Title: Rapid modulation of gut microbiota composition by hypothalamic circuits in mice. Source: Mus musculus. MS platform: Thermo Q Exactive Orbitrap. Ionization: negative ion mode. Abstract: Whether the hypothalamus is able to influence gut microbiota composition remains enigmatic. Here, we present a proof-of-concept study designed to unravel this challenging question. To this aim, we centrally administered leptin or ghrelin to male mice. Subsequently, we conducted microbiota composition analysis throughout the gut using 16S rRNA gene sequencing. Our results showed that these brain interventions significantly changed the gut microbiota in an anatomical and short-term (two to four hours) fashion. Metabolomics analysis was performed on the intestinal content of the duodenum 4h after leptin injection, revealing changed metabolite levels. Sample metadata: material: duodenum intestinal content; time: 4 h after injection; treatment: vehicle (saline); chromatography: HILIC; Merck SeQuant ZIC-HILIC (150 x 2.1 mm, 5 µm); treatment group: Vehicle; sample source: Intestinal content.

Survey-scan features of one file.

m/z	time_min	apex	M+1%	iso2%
91.001	0.24	4.4e5	-	-
110.900	0.40	1.0e5	-	-
330.919	0.40	6.4e4	26	-
152.885	0.40	6.2e4	-	-
229.938	0.40	2.8e4	-	-
183.005	0.45	1.4e5	-	-
137.000	0.45	6.2e4	-	-
115.016	0.45	5.1e4	-	-
132.956	0.45	3.8e4	-	-
189.078	0.45	3.0e4	-	-
104.955	0.51	6.3e4	-	-
96.923	0.51	5.9e4	-	-
101.025	0.51	2.5e4	-	-
94.926	0.56	3.2e5	-	-
90.993	0.56	4.2e4	-	-
197.890	0.56	3.1e4	-	-
117.021	0.62	4.4e5	-	-
91.028	0.62	1.3e5	-	-
72.993	0.62	7.8e4	-	-
140.987	0.62	7.3e4	-	-
71.014	0.67	1.2e5	-	-
84.944	0.67	3.6e4	-	-
136.036	0.67	2.6e4	-	-
68.996	0.72	9.8e5	-	-
89.025	0.72	8.3e5	-	-
183.001	0.72	1.0e5	-	-
435.277	0.72	8.8e4	-	-
85.005	0.72	5.6e4	-	-
405.195	0.78	8.1e5	22	-
421.227	0.78	1.8e5	-	-
421.190	0.83	1.7e5	-	-
423.206	0.89	8.5e5	-	-
333.171	0.89	4.8e5	-	-
353.270	0.89	2.8e5	-	-
209.067	0.89	1.9e5	-	-
435.206	0.89	1.3e5	-	-
403.181	0.89	1.3e5	-	-
401.291	0.94	9.2e5	20	-
391.243	0.94	5.7e5	-	-
407.211	0.94	5.4e5	22	-
